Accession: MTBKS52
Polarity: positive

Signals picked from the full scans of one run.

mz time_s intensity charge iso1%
496.906 43 2.5e1 - -
133.002 43 2.3e1 - -
524.913 43 3.7e1 - -
123.045 43 3.3e1 - -
149.957 44 2.8e1 - -
263.935 44 2.7e1 - -
445.836 44 2.5e1 - -
1077.504 48 3.4e1 - -
1150.469 48 2.8e1 - -
990.521 48 3.3e1 - -
176.897 50 2.6e1 - -
149.069 51 3.3e1 - -
202.953 53 1.6e1 - -
115.039 56 2.7e1 - -
109.031 57 3.4e1 - -
133.060 57 2.7e1 - -
784.237 57 2.3e1 - -
225.023 57 2.1e1 - -
308.089 57 1.6e1 - -
441.108 57 3.8e1 - -
189.041 57 2.5e1 - -
157.016 58 3.5e1 - -
553.059 58 2.2e1 - -
777.128 58 2.1e1 - -
128.042 58 1.5e1 - -
591.987 59 1.2e1 - -
554.951 59 8.1e0 - -
652.951 60 1.4e1 - -
174.888 60 1.2e1 - -
433.020 62 1.8e1 - -
105.110 62 6.1e0 - -
241.934 62 5.1e0 - -
205.958 63 2.9e1 - -
134.043 63 1.2e1 - -
261.051 63 2.2e1 - -
102.057 64 9.1e0 - -
106.051 64 3.0e0 - -
141.958 65 1.5e1 - -
128.956 65 1.3e1 - -
241.934 65 5.1e0 - -
543.135 65 2.4e1 - -
127.043 65 1.1e1 - -
383.081 66 3.1e1 - -
348.074 66 2.6e1 - -
143.033 66 9.1e0 - -
138.054 66 1.3e1 - -
161.049 66 7.1e0 - -
380.005 66 5.1e0 - -
261.976 66 4.6e0 - -
205.953 67 2.8e1 - -
265.019 67 1.9e1 - -
129.020 68 1.1e1 - -
113.965 69 1.6e1 - -
189.039 69 1.2e1 - -
264.016 69 7.1e0 - -
109.029 69 4.1e0 - -
356.153 69 4.1e0 - -
130.970 69 1.3e1 - -
234.949 69 8.1e0 - -
285.910 70 6.1e0 - -
147.080 70 2.2e1 - -
128.951 70 1.3e1 - -
216.985 70 6.1e0 - -
154.970 70 4.1e0 - -
260.975 71 7.2e0 - -
115.038 72 1.2e1 - -
157.020 73 1.8e1 - -
210.926 73 6.1e0 - -
231.971 73 5.1e0 - -
110.012 73 4.3e0 - -
383.087 73 1.7e1 - -
202.964 74 1.1e1 - -
106.997 74 2.0e0 - -
135.939 74 3.0e0 - -
143.966 75 1.1e1 - -
487.043 75 7.1e0 - -
215.976 75 5.1e0 - -
260.966 75 5.1e0 - -
104.107 76 2.9e1 - -
152.056 76 2.3e1 - -
129.016 76 1.1e1 - -
174.080 76 9.1e0 - -
291.012 76 2.0e0 - -
460.208 77 1.6e1 - -
147.079 77 1.2e1 - -
133.060 77 7.1e0 - -
101.025 78 1.5e1 - -
129.024 78 1.1e1 - -
345.970 78 4.1e0 - -
136.063 78 2.5e1 - -
148.063 78 1.5e1 - -
356.156 78 9.1e0 - -
147.104 78 7.1e0 - -
423.996 78 6.1e0 - -
130.966 79 1.5e1 - -
124.042 79 2.1e1 - -
115.043 79 1.4e1 - -
139.045 79 4.1e0 - -
143.962 80 1.1e1 - -
113.966 80 2.2e1 - -
